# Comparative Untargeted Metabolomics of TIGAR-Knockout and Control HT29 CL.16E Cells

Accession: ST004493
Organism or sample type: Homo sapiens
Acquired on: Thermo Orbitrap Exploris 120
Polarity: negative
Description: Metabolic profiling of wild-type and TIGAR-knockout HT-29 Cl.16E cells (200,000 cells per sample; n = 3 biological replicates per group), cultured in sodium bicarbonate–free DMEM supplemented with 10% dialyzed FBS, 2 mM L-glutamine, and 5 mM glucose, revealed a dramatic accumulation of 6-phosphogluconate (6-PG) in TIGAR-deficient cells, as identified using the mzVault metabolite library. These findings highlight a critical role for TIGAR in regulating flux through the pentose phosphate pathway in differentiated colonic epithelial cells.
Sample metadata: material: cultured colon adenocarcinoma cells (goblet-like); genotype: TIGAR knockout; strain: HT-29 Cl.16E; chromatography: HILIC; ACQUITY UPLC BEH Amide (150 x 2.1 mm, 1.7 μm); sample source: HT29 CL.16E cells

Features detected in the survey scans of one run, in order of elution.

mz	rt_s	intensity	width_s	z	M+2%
832.7120	464	1.9e6	17	1	-
370.8724	464	8.0e5	11	-	-
992.1598	464	5.0e5	3	-	-
230.9361	464	1.3e6	19	-	-
96.9774	464	6.8e5	2	-	-
833.2144	464	5.3e5	9	2	-
852.7076	464	1.6e6	17	-	-
688.7635	464	1.1e6	2	-	-
843.3801	464	1.0e6	4	-	-
145.9836	464	9.9e5	20	-	-
780.7330	464	7.2e5	9	-	-
800.2281	464	6.2e5	9	-	-
702.0947	464	5.8e5	6	-	-
924.6793	464	5.0e5	2	-	-
156.9550	465	1.3e6	10	-	-
958.6718	465	1.2e6	5	-	-
295.9070	465	1.1e6	17	-	-
270.9286	465	8.0e5	17	-	-
304.9010	465	7.3e5	8	-	-
950.0114	465	6.1e5	2	-	-
803.4025	465	5.8e5	4	-	-
119.0170	465	6.1e6	4	1	-
184.9679	465	2.0e6	11	-	-
96.9883	465	1.2e6	20	-	-
971.3347	465	7.5e5	9	-	-
879.0368	465	5.8e5	5	-	-
909.7083	465	4.9e5	11	-	-
203.0866	465	1.7e6	18	-	-
166.9574	465	1.5e6	20	-	-
376.9061	465	1.2e6	15	-	-
237.9322	465	9.9e5	18	-	-
271.9377	465	5.4e5	16	-	-
264.9084	465	4.8e5	16	-	-
202.9526	466	2.6e6	15	-	-
190.9550	466	2.5e6	9	-	-
174.9656	466	5.8e5	12	-	-
919.6947	466	4.8e5	2	-	-
866.0391	466	7.1e5	2	-	-
436.8440	466	6.4e5	13	-	-
255.9427	466	5.8e5	18	-	-
96.9773	466	7.2e5	3	-	-
782.0754	466	5.0e5	6	-	-
253.9271	467	5.8e6	21	-	-
106.9863	467	2.6e6	4	-	-
343.8958	467	1.7e6	14	-	-
772.7465	467	1.4e6	4	-	-
424.8787	467	1.3e6	4	-	-
270.9425	467	1.2e6	17	-	-
574.8197	467	1.1e6	14	-	-
212.9506	467	8.3e5	6	-	-
877.2150	467	7.0e5	5	-	-
321.9146	467	6.6e5	14	-	-
717.7767	467	1.1e6	4	-	-
79.8627	467	9.3e5	7	-	-
800.7239	467	7.8e5	5	-	-
555.8078	467	6.9e5	9	-	-
376.8974	467	6.2e5	10	-	-
211.9529	467	6.0e5	8	-	-
738.0817	467	4.9e5	7	-	-
156.9550	468	1.6e6	5	-	-
96.9774	468	8.1e5	2	-	-
844.0467	468	7.6e5	6	-	-
228.9243	468	5.1e5	3	-	-
79.8627	468	9.4e5	1	-	-
295.4053	468	7.9e5	3	-	-
335.3978	468	6.3e5	9	-	-
661.4487	468	5.6e5	4	-	-
384.8752	469	1.4e6	7	-	-
641.7773	469	9.2e5	16	-	-
1037.6563	469	8.4e5	7	-	-
705.7708	469	6.9e5	7	-	-
400.8814	469	5.5e5	12	-	-
228.9389	469	5.2e5	9	-	-
908.7050	469	3.3e6	11	-	-
368.8836	469	2.1e6	12	-	-
739.7592	469	1.4e6	8	-	-
767.7485	469	1.0e6	6	3	-
759.4069	469	1.0e6	5	-	-
826.7287	469	9.8e5	14	-	-
732.7594	469	9.6e5	4	-	-
789.4035	469	3.4e6	9	-	-
453.8496	469	3.1e6	12	-	-
229.9352	469	2.0e6	17	-	-
614.7992	469	1.0e6	14	-	-
790.0730	469	8.5e5	3	-	-
427.8784	469	7.8e5	5	-	-
951.1866	469	7.4e5	9	-	-
82.0846	469	5.7e5	11	-	-
964.6824	469	5.7e5	2	-	-
795.3975	469	5.2e5	2	-	-
802.7344	469	3.6e6	7	1	-
970.6811	469	3.1e6	13	1	-
686.2764	469	3.1e6	10	2	-
314.9000	469	2.3e6	14	-	-
895.3677	469	2.2e6	7	-	-
402.8717	469	2.1e6	16	-	-
507.8354	469	1.7e6	15	-	-
692.7815	469	1.4e6	14	-	-
269.9278	469	1.2e6	14	-	-
400.8852	469	1.1e6	14	-	-
860.3807	469	1.1e6	5	-	-
825.0596	469	1.0e6	8	-	-
803.0688	469	9.8e5	5	-	-
1037.1549	469	7.2e5	8	-	-
714.7538	469	6.7e5	9	-	-
522.8633	469	6.7e5	6	-	-
103.4106	469	5.8e5	11	-	-
930.1969	469	5.6e5	11	-	-
334.9091	469	5.6e5	11	-	-
823.7412	470	1.6e6	12	-	-
824.2330	470	1.6e6	8	-	-
611.8125	470	1.5e6	14	-	-
358.9067	470	1.5e6	9	-	-
783.7485	470	1.1e6	13	-	-
449.8603	470	9.2e5	12	-	-
81.9910	470	8.4e5	14	-	-
910.2008	470	7.3e5	9	-	-
302.9200	470	6.6e5	6	-	-
530.8434	470	6.4e5	5	-	-
889.7127	470	5.9e5	13	-	-
808.7274	470	5.6e5	2	-	-
147.9628	470	5.0e5	21	-	-
759.2412	470	4.8e5	3	-	-
737.4161	470	1.0e6	9	-	-
653.7939	470	8.0e5	13	-	-
648.1177	470	7.0e5	6	-	-
119.0170	470	6.1e6	3	-	-
844.7208	470	6.0e6	11	-	-
100.9856	470	4.1e6	23	-	-
666.2803	470	3.0e6	10	-	-
696.7696	470	1.4e6	7	-	-
931.1906	470	1.2e6	7	-	-
898.2047	470	1.1e6	8	-	-
732.4260	470	9.4e5	9	-	-
759.7583	470	8.5e5	11	-	-
838.7242	470	8.0e5	6	-	-
909.0331	470	7.2e5	7	-	-
296.9079	470	6.4e5	16	-	-
697.1047	470	6.0e5	3	-	-
614.8131	470	5.8e5	11	-	-
484.8500	470	5.0e5	5	-	-
505.8480	470	3.9e6	16	-	-
613.2980	470	2.0e6	11	-	-
792.2404	470	1.7e6	10	-	-
1014.6698	470	1.7e6	12	-	-
804.2369	470	1.7e6	8	-	-
580.8124	470	1.5e6	8	-	-
416.8988	470	1.2e6	15	-	-
752.7540	470	1.1e6	11	-	-
984.6719	470	1.0e6	11	-	-
677.7841	470	9.8e5	7	-	-
895.7022	470	9.1e5	5	-	-
464.8715	470	8.3e5	4	-	-
396.8935	470	7.8e5	10	-	-
858.7158	470	7.6e5	3	-	-
73.9758	470	7.1e5	12	-	-
171.9604	470	6.7e5	15	-	-
944.3545	470	5.1e5	3	-	-
227.9479	471	5.8e6	18	-	-
864.7172	471	3.2e6	13	-	-
296.9193	471	3.2e6	17	-	-
402.8831	471	2.8e6	16	-	-
256.9268	471	2.6e6	18	-	-
571.8200	471	2.3e6	14	-	-
772.7458	471	1.5e6	7	-	-
645.2903	471	1.2e6	9	-	-
252.9431	471	1.2e6	3	-	-
560.8178	471	1.1e6	6	-	-
482.8708	471	9.7e5	9	-	-
825.3939	471	9.3e5	11	-	-
754.4166	471	9.1e5	6	-	-
654.7886	471	8.5e5	9	-	-
936.0134	471	8.1e5	6	-	-
354.8916	471	7.2e5	7	-	-
860.7168	471	7.2e5	10	-	-
361.9065	471	6.4e5	13	-	-
749.7610	471	6.4e5	3	-	-
698.7741	471	5.8e5	7	-	-
706.7797	471	5.6e5	8	-	-
720.7639	471	5.2e5	3	-	-
480.8527	471	5.9e6	16	-	-
950.6849	471	3.6e6	11	1	-
683.4392	471	2.7e6	11	-	-
794.7279	471	1.4e6	4	-	-
699.7722	471	1.1e6	10	-	-
351.8892	471	1.0e6	8	-	-
760.7526	471	1.0e6	2	-	-
866.7151	471	9.1e5	5	-	-
873.7117	471	8.8e5	4	3	-
853.2098	471	5.2e5	14	2	-
579.8106	471	6.1e6	11	-	-
119.0170	471	5.6e6	2	-	-
983.6710	471	3.7e6	9	-	-
362.8904	471	3.2e6	16	-	-
368.3831	471	2.8e6	13	-	-
979.3414	471	1.6e6	5	-	-
246.9424	471	1.2e6	16	-	-
1001.3317	471	1.2e6	4	-	-
91.6367	471	1.1e6	12	-	-
707.7697	471	1.1e6	2	-	-
79.8628	471	1.0e6	5	-	-
144.9755	471	1.0e6	6	-	-
805.7367	471	9.7e5	3	-	-
694.7597	471	9.5e5	16	-	-
434.8549	471	9.4e5	10	-	-
984.1727	471	9.3e5	10	-	-
230.9475	471	8.2e5	12	-	-
914.6921	471	7.7e5	5	-	-
548.8290	471	7.6e5	13	-	-
70.3107	471	7.5e5	11	-	-
813.7324	471	7.2e5	8	-	-
929.7048	471	7.2e5	10	-	-
1004.1689	471	6.8e5	6	-	-
923.3611	471	6.5e5	6	-	-
262.9193	471	6.1e5	11	-	-
779.7565	471	5.4e5	4	-	-
803.7404	471	5.1e5	2	-	-
754.0821	472	3.7e6	9	-	-
401.3691	472	3.3e6	12	-	-
732.0915	472	3.0e6	9	-	-
838.0555	472	2.6e6	8	-	-
348.3868	472	2.6e6	15	2	-
633.2944	472	2.6e6	7	2	-
468.8551	472	2.5e6	13	-	-
526.8284	472	2.3e6	11	-	-
718.2688	472	2.2e6	11	-	-
719.2622	472	2.2e6	11	2	-
739.2585	472	2.2e6	10	-	-
772.2442	472	1.9e6	9	1	-
698.2726	472	1.9e6	9	-	-
825.2265	472	1.5e6	8	-	-
508.8478	472	1.4e6	14	-	-
646.7889	472	1.4e6	6	-	-
896.0366	472	1.2e6	4	-	-
683.7733	472	1.2e6	2	-	-
754.7507	472	1.1e6	4	-	-
580.3123	472	9.5e5	5	-	-
508.8363	472	8.7e5	13	-	-
76.1976	472	7.4e5	11	-	-
684.1075	472	7.2e5	2	-	-
979.6747	472	6.8e5	6	-	-
906.6886	472	6.5e5	12	-	-
331.8937	472	6.3e5	14	-	-
966.3449	472	6.3e5	4	-	-
811.7351	472	5.9e5	11	1	-
190.9436	472	5.7e5	15	-	-
909.3670	472	5.7e5	9	-	-
967.1790	472	5.5e5	4	2	-
758.7531	472	6.0e6	15	-	-
1036.6529	472	4.9e6	11	-	-
877.7069	472	4.8e6	11	1	-
767.4128	472	2.9e6	8	-	-
944.0200	472	1.8e6	6	-	-
560.3160	472	1.4e6	9	-	-
803.4026	472	9.9e5	4	-	-
931.0237	472	7.9e5	7	3	-
995.6766	472	7.4e5	4	-	-
189.9427	472	7.3e5	19	-	-
817.3969	472	7.1e5	3	-	-
719.4292	472	5.7e5	9	-	-
879.3680	472	5.0e5	6	-	-
163.9630	472	5.0e5	2	-	-
897.7031	472	4.9e6	9	1	-
825.7285	472	2.9e6	12	-	-
860.0461	472	2.7e6	7	-	-
873.3770	472	2.5e6	7	-	-
1003.6671	472	2.2e6	10	-	-
134.9731	472	2.0e6	21	-	-
771.2510	472	1.7e6	10	-	-
865.3706	472	1.4e6	3	-	-
845.2222	472	1.3e6	9	2	-
878.2086	472	1.1e6	8	2	-
838.3901	472	1.0e6	7	-	-
540.8196	472	1.0e6	13	-	-
474.8476	472	8.7e5	8	-	-
396.8607	472	8.2e5	2	-	-
845.3913	472	7.1e5	6	3	-
404.8716	472	6.9e5	5	-	-
313.9177	472	6.5e5	16	-	-
222.9269	472	6.3e5	6	-	-
159.0095	472	6.2e5	28	-	-
586.8172	472	6.1e5	15	-	-
983.1787	472	5.0e5	6	-	-
84.9907	472	4.9e5	18	-	-
156.9550	472	1.9e6	4	-	-
966.0100	472	1.5e6	8	-	-
310.9350	472	1.2e6	15	-	-
900.6921	472	1.1e6	4	-	-
387.8778	472	9.9e5	5	-	-
203.0821	472	8.6e5	19	-	-
972.6800	472	8.4e5	6	-	-
489.8530	472	6.9e5	14	-	-
661.7719	472	6.6e5	5	-	-
773.4035	472	6.3e5	8	-	-
292.8915	472	6.1e5	13	-	-
201.0710	472	5.5e5	4	-	-
901.3620	472	5.1e5	3	-	-
914.3575	472	5.0e5	4	-	-
613.7995	473	2.9e6	14	-	-
789.7381	473	1.2e6	8	-	-
719.0952	473	9.8e5	5	-	-
932.6945	473	6.9e5	11	-	-
272.9217	473	5.3e5	14	-	-
720.2664	473	5.1e5	3	-	-
555.8248	473	5.0e5	8	-	-
963.1828	473	4.9e5	8	-	-
751.2546	473	1.9e6	11	-	-
277.9247	473	1.9e6	18	-	-
547.8280	473	1.5e6	15	-	-
808.0591	473	1.2e6	7	-	-
949.3448	473	1.1e6	7	-	-
724.0852	473	9.5e5	3	-	-
795.0625	473	8.1e5	4	-	-
706.2591	473	6.5e5	6	-	-
917.6990	473	6.4e5	8	-	-
780.7335	473	6.2e5	2	-	-
936.6829	473	5.6e5	2	-	-
944.6871	473	5.1e5	8	-	-
202.0788	473	4.7e6	12	-	-
905.6902	473	1.6e6	2	-	-
707.7697	473	6.6e5	1	-	-
228.9393	473	5.1e5	3	-	-
190.9550	473	2.2e6	9	-	-
914.0236	473	9.8e5	1	-	-
429.8793	473	6.5e5	12	-	-
754.7304	474	6.1e5	3	-	-
400.8509	474	6.0e5	4	-	-
163.9634	474	5.6e5	3	-	-
701.7489	474	5.6e5	4	-	-
204.9706	474	1.5e6	19	-	-
787.7168	474	7.3e5	2	-	-
269.9011	474	5.3e5	3	-	-
681.7521	474	6.9e5	3	-	-
481.8294	474	6.7e5	4	-	-
264.9084	474	4.8e5	8	-	-
196.9942	476	1.1e6	1	-	-
194.9058	476	1.3e6	1	-	-
154.9474	477	5.6e6	2	-	-
116.9286	478	1.3e6	2	-	-
78.9590	478	1.2e6	4	-	-
166.9837	478	6.7e5	2	-	-
194.9058	478	2.8e6	2	-	-
116.9286	479	1.4e6	1	-	-
112.9611	479	1.3e6	8	-	-
78.9590	479	1.2e6	3	-	-
155.9469	479	7.2e5	4	-	-
154.0622	479	6.0e5	4	-	-
272.8832	480	8.5e5	8	-	-
173.9575	480	7.8e5	5	-	-
198.0327	481	5.8e5	4	-	-
74.9938	481	4.8e5	6	-	-
194.9059	481	2.8e6	5	-	-
173.9575	482	7.6e5	2	-	-
78.9590	483	1.1e6	17	-	-
197.9939	483	6.0e5	7	-	-
74.9938	483	5.7e5	2	-	-
155.9470	484	1.1e6	8	-	-
178.9838	484	2.1e6	21	-	-
154.0622	485	7.0e5	6	1	-
174.9548	485	6.5e5	13	-	-
173.9575	485	9.2e5	4	-	-
122.9676	485	7.1e5	8	-	-
74.9938	485	5.6e5	5	-	-
182.9671	486	5.9e5	1	-	-
89.0244	486	5.9e5	9	-	-
156.9447	486	5.7e5	2	-	-
197.0932	487	7.2e5	16	-	-
154.0622	487	6.6e5	6	-	-
112.9611	490	1.1e6	3	-	-
156.9446	490	7.1e5	1	-	-
194.9058	491	1.5e6	3	-	-
89.0428	491	5.3e5	8	-	-
116.9286	492	1.0e6	2	-	-
166.9837	492	1.8e6	20	1	-
174.9548	492	8.4e5	3	-	-
154.0622	492	5.9e5	7	-	-
155.9469	493	1.6e6	2	-	-
223.0283	493	9.2e5	49	-	-
74.9938	493	6.2e5	14	-	-
96.9696	494	1.4e6	22	-	-
197.9939	495	7.4e5	18	-	-
112.9611	496	1.2e6	4	-	-
197.0932	496	5.0e5	6	-	-
116.9286	497	1.8e6	5	-	-
77.9696	497	7.5e5	23	-	-
89.0244	497	7.2e5	4	-	-
112.9611	497	1.1e6	2	-	-
194.9058	498	5.1e6	7	-	-
116.9286	498	1.9e6	2	-	-
174.9548	498	1.2e6	2	-	-
96.9696	498	9.1e5	1	-	-
198.0327	499	6.7e5	26	-	-
89.0244	501	6.3e5	20	-	-
95.9802	501	2.2e6	27	-	-
89.0428	501	5.7e5	31	-	-
78.9668	502	5.4e5	1	-	-
116.9285	502	2.4e6	4	-	-
155.9470	502	2.5e6	9	-	-
78.9668	503	5.7e5	1	-	-
198.9912	503	5.2e5	26	-	-
